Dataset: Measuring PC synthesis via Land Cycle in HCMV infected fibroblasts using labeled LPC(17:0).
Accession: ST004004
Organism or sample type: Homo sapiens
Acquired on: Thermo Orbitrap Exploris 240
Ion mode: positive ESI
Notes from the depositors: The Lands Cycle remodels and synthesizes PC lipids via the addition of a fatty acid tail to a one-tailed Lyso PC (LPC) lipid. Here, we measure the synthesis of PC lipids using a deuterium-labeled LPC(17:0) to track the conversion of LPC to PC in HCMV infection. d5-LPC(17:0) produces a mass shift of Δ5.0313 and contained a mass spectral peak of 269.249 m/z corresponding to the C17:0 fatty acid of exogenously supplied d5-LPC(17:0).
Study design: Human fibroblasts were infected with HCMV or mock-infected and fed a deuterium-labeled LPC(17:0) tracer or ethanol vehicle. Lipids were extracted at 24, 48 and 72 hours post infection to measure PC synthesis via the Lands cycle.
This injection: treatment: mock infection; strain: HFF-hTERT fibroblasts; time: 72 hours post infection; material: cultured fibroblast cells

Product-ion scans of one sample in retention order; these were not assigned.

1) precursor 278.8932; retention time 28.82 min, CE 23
<pre>
58.9199	953
80.9476	999
230.9647	942
</pre>

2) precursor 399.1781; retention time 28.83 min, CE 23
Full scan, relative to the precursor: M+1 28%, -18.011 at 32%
<pre>
62.9578	25
161.1916	25
308.9875	28
336.7835	31
352.0949	26
399.1777	999
</pre>

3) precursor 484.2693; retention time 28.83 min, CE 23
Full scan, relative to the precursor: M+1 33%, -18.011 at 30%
<pre>
83.0980	963
99.8965	923
107.0234	999
261.8188	955
</pre>

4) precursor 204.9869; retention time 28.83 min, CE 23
<pre>
53.9377	99
63.9133	103
88.9782	209
102.0843	118
115.0139	111
116.1171	97
133.8631	97
149.0420	105
161.1892	116
165.8043	108
176.0760	120
204.9872	999
</pre>

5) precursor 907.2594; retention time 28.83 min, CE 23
<pre>
285.1244	999
286.1400	738
293.6906	672
309.3825	802
341.7020	719
437.8219	780
465.9029	813
571.8518	734
573.1264	773
</pre>

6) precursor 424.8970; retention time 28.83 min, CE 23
<pre>
66.0078	908
102.9548	763
265.1558	999
274.2775	813
</pre>

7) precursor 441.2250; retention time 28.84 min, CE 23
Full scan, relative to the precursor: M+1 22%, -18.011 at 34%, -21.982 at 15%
<pre>
55.3776	59
58.2076	52
94.6772	51
96.1475	46
109.3619	41
137.6532	40
182.4573	48
194.1887	58
228.5065	54
295.6039	47
441.2245	999
</pre>

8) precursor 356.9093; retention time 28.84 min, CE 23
<pre>
133.1048	835
146.0066	815
170.0276	789
238.2299	798
258.0156	806
268.6997	836
287.0070	999
</pre>

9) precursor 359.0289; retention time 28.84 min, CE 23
<pre>
54.2999	999
61.0216	845
63.0268	755
68.8272	977
73.6543	901
76.0227	871
78.3556	827
92.6747	778
111.6779	898
</pre>

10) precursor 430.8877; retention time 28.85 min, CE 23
<pre>
62.9865	299
168.9901	321
178.0103	367
208.9896	302
343.0174	311
361.0273	999
364.1571	347
</pre>

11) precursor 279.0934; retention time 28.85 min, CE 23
<pre>
53.0700	178
71.0928	182
258.8463	170
279.0934	999
</pre>

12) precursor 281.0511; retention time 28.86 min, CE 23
<pre>
64.9621	536
72.9912	478
86.0771	490
212.2310	496
281.0506	999
</pre>

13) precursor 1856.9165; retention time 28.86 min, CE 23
<pre>
160.9015	563
163.7007	559
193.8923	523
195.5517	641
202.0886	999
289.2422	626
357.2009	692
464.8671	504
486.1498	553
614.3065	550
1346.2578	701
</pre>

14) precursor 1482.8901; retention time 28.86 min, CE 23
<pre>
173.9418	862
258.7410	920
436.1699	895
608.1157	953
668.5859	915
760.5046	999
859.8418	983
1152.4656	934
1233.3248	927
</pre>

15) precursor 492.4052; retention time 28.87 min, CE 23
<pre>
61.0737	885
156.9344	817
201.0699	880
267.0147	845
290.9294	887
295.0376	844
312.2174	999
406.8726	809
470.4474	901
</pre>

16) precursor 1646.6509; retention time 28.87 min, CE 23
<pre>
199.5555	999
212.9444	878
217.3985	819
249.7361	848
268.9909	765
272.0085	877
296.9012	807
315.9064	881
434.8643	903
554.9172	915
681.3174	826
864.7084	947
1342.8134	950
1427.2260	985
1626.2892	860
</pre>

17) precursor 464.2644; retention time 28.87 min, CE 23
<pre>
66.5775	797
68.2375	998
78.2959	943
95.8166	843
127.7026	963
173.6142	999
344.0447	887
</pre>

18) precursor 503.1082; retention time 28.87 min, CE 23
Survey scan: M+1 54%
<pre>
149.0453	429
167.1719	250
200.0384	233
281.0515	267
299.0618	999
311.7516	246
325.6569	220
344.9759	321
415.0367	843
</pre>

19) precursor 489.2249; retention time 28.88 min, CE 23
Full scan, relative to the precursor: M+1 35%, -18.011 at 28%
<pre>
77.8592	90
80.8380	88
106.2005	83
112.2721	87
121.1038	97
209.7110	86
348.8103	90
489.2251	999
</pre>

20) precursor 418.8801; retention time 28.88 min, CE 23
<pre>
55.5892	754
71.7150	732
74.5951	859
76.2115	716
80.6856	782
81.0978	846
89.9007	779
104.3529	719
117.4317	776
204.9954	871
233.3759	999
</pre>

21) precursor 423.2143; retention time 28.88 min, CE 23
<pre>
66.9769	125
119.0162	123
133.1363	123
294.2656	110
303.7285	113
342.7908	127
423.2144	999
</pre>

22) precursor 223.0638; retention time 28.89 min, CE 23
<pre>
51.8972	173
53.2901	148
54.7491	142
71.4192	167
77.4302	149
94.5697	158
109.6082	151
109.8396	173
161.7379	179
223.0638	999
</pre>

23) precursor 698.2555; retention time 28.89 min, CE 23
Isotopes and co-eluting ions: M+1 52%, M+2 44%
<pre>
105.9993	451
174.8541	344
186.8298	402
221.0842	489
239.0941	568
295.1029	940
369.1230	999
370.1331	363
533.0182	468
608.9143	406
654.6851	426
671.0810	401
</pre>

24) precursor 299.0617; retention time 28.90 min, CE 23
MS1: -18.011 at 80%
<pre>
72.2184	825
114.0463	999
181.8831	905
</pre>

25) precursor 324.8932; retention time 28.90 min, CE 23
<pre>
178.0201	993
207.9082	881
266.2544	999
272.0761	899
315.0553	853
</pre>

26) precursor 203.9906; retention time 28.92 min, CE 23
<pre>
124.9574	125
171.9283	140
203.9906	999
</pre>

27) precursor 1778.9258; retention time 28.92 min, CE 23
<pre>
180.5620	999
276.9250	882
483.1716	913
812.9247	983
941.0709	955
</pre>

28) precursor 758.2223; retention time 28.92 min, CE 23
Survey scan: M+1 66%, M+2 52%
<pre>
149.0452	100
167.0556	92
221.0848	115
225.0429	78
239.0950	195
269.2692	40
281.0505	291
295.1036	69
299.0617	999
313.1149	46
341.0201	67
355.0698	399
359.0281	410
415.0365	329
429.0886	617
503.1071	556
719.1085	48
758.2219	74
</pre>

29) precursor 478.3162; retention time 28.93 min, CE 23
<pre>
54.6629	899
79.1121	952
80.2689	999
137.2280	895
156.3542	922
229.2992	921
288.3555	937
</pre>

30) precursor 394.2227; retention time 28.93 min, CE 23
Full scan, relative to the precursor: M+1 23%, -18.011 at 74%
<pre>
56.4404	941
58.0907	868
62.3096	999
85.7169	864
144.1209	948
149.3299	881
189.9404	929
</pre>

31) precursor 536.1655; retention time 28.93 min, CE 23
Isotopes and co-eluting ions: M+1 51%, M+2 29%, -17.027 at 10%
<pre>
157.9675	262
185.8723	273
281.0493	414
297.8438	312
299.0622	999
381.9507	280
415.0378	477
474.0937	300
503.1050	594
</pre>

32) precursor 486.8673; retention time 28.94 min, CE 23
<pre>
52.5924	882
58.5199	845
62.8625	924
77.2668	869
102.5153	947
113.1220	864
114.7235	956
119.4166	846
145.9138	953
159.2481	999
175.4028	947
</pre>

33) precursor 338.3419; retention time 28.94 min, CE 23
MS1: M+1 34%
<pre>
52.9232	367
78.0733	397
115.1306	360
117.0317	449
153.9603	358
224.7621	372
338.3427	999
</pre>

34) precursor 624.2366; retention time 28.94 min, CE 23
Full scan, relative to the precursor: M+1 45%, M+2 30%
<pre>
101.0717	916
172.8468	999
183.8233	780
199.9857	832
</pre>

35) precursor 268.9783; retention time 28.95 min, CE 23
<pre>
50.1676	733
53.7915	723
74.0688	720
76.5309	920
124.5212	999
134.3872	723
140.6888	907
143.3017	706
146.3880	807
152.5566	863
175.9392	742
180.0074	779
193.6352	949
219.6658	823
238.3462	943
244.6173	827
245.3174	672
</pre>

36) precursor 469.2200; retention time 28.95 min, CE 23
<pre>
153.1292	449
395.6694	421
439.9511	405
469.2209	999
</pre>

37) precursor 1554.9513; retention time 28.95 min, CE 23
<pre>
184.0989	877
202.0670	858
248.2036	955
264.9195	935
1032.6940	999
</pre>

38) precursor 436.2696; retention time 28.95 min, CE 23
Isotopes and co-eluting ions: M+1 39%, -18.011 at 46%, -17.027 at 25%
<pre>
52.0629	879
54.9285	833
99.9159	999
343.8575	830
401.1548	833
422.0095	903
</pre>

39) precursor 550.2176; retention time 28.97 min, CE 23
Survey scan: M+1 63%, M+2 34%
<pre>
81.9871	999
85.3432	875
89.4501	851
123.5159	881
127.5240	923
216.8703	819
250.5195	855
288.8915	907
</pre>

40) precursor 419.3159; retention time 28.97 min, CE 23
<pre>
68.0373	951
75.0743	875
138.8282	911
282.0361	999
289.7632	866
</pre>

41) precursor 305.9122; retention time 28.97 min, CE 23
<pre>
62.1000	884
63.0269	876
67.6518	999
87.5493	837
126.0493	886
241.7329	871
</pre>

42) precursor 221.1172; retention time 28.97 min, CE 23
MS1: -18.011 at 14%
<pre>
77.8952	64
90.9765	332
151.8515	63
221.1171	999
</pre>

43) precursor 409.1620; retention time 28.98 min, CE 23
<pre>
70.8903	243
154.9413	207
199.9334	227
261.7178	225
300.3257	258
343.2158	247
409.1625	999
</pre>

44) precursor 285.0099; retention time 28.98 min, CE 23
<pre>
126.8743	999
183.0122	775
220.1669	820
</pre>

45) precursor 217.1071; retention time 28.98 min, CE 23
<pre>
129.0916	272
141.1843	249
155.0704	462
217.1062	999
</pre>

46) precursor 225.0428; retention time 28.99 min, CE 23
<pre>
72.9717	407
182.8295	367
225.0429	999
</pre>

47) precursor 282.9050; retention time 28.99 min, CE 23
<pre>
81.0116	999
196.8185	757
216.0615	870
</pre>

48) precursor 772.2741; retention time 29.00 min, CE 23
<pre>
91.0619	543
136.7156	577
198.7211	739
221.0848	999
437.3909	579
</pre>

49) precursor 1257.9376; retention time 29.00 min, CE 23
<pre>
155.5413	999
229.5780	913
332.5183	979
477.4358	976
713.1522	987
</pre>

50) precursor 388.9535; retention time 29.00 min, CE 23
<pre>
81.7320	999
116.5498	912
129.4684	872
148.2543	936
153.5348	859
261.4211	916
</pre>

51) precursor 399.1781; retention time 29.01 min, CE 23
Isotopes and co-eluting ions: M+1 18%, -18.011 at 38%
<pre>
59.0606	24
171.8814	28
202.0888	50
205.1589	27
399.1778	999
</pre>

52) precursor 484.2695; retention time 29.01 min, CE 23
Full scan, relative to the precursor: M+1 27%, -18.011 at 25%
<pre>
55.0086	752
106.9016	643
215.2522	749
361.2294	721
388.1144	641
484.2753	999
</pre>

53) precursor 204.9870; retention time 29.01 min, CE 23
<pre>
62.0544	97
73.9385	116
83.0135	108
88.0152	115
93.0341	107
133.0512	110
139.0967	101
184.9675	106
194.9045	128
204.9870	999
</pre>

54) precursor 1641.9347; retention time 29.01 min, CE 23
<pre>
203.0861	999
207.5920	202
224.7709	231
307.6069	221
399.5425	206
412.3227	199
443.6992	214
993.1377	210
1337.8977	233
1341.8152	223
1626.4761	260
</pre>

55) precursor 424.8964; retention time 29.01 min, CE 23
<pre>
135.0828	957
181.8182	989
231.0466	999
246.2586	976
409.6659	935
</pre>

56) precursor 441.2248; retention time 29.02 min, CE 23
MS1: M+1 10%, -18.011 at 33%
<pre>
75.9542	52
213.0469	48
392.3830	50
438.4089	46
441.2245	999
</pre>

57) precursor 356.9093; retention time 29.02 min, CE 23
<pre>
58.9208	310
83.0938	306
91.0574	461
186.1969	292
205.1957	333
287.0069	999
320.3465	322
</pre>

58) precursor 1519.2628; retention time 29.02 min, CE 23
<pre>
164.8868	770
181.9059	876
183.6512	999
198.6028	787
203.5420	716
257.0067	807
265.1255	947
407.0030	928
569.7733	841
790.9793	949
956.1337	850
</pre>

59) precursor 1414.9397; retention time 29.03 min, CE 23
<pre>
304.8223	923
789.3892	872
993.7230	875
1342.6766	999
</pre>

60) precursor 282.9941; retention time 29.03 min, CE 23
<pre>
53.9921	999
63.8998	877
170.0158	895
202.1030	929
214.9166	905
</pre>

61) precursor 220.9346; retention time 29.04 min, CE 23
<pre>
70.0472	184
90.9766	999
203.1084	184
</pre>

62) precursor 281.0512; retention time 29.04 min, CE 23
<pre>
52.5649	585
52.8637	615
104.8672	718
107.4991	607
112.2872	546
114.5122	553
156.4455	584
175.2561	575
197.4667	597
202.0900	999
274.5935	600
281.0493	854
</pre>

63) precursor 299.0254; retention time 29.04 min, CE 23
<pre>
61.0235	572
88.0240	580
152.1791	543
159.1011	541
160.8798	557
202.0656	999
</pre>

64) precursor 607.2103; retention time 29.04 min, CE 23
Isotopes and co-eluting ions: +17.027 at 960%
<pre>
81.0896	997
100.0199	801
130.8505	976
242.2018	999
587.6594	980
</pre>

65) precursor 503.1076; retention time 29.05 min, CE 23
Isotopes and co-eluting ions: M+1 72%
<pre>
110.0014	204
149.0450	433
167.0551	237
280.8858	308
281.0516	342
282.9422	226
299.0620	999
324.9595	248
415.0382	792
</pre>

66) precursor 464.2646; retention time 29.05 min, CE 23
<pre>
145.0180	540
202.0888	999
220.7967	599
307.9543	509
378.1957	566
</pre>

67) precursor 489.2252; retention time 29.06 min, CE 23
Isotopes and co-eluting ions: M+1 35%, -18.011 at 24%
<pre>
89.8743	75
98.0737	69
349.1280	74
385.9701	77
418.9984	108
438.2120	73
489.2243	999
</pre>

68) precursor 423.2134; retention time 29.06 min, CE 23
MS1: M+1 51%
<pre>
101.1115	90
154.1188	97
157.0623	95
177.1354	91
219.0268	100
377.7404	108
377.8342	97
396.3635	100
413.6582	92
423.2141	999
</pre>

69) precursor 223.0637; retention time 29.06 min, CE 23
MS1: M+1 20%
<pre>
55.9038	139
69.9778	136
135.0797	145
163.8673	142
180.1364	167
196.0344	157
203.0706	159
223.0635	999
</pre>

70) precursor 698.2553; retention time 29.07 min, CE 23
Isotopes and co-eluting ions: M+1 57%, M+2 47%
<pre>
76.0618	376
80.9476	445
221.0840	372
239.0954	635
295.1033	999
323.3278	357
369.1212	565
490.3081	434
688.6140	386
</pre>

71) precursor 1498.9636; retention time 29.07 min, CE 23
<pre>
228.2191	931
248.9085	748
300.6947	867
341.0574	792
428.7187	774
542.8568	882
700.6728	785
857.4390	847
991.9729	992
1242.7050	999
</pre>

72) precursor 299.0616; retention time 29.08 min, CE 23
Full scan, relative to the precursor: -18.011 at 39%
<pre>
66.9252	535
139.1728	613
169.9609	581
185.0900	561
299.0622	999
</pre>

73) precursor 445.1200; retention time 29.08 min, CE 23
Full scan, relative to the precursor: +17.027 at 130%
<pre>
71.8783	338
76.0231	346
174.0134	310
178.8988	378
329.1675	353
358.3120	333
359.0281	999
367.9225	392
376.9193	318
</pre>

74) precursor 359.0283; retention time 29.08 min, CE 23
<pre>
56.3608	671
63.9042	733
64.3829	672
80.0682	802
81.1750	778
87.7685	739
103.5342	717
110.8490	721
116.7132	999
346.5958	803
</pre>
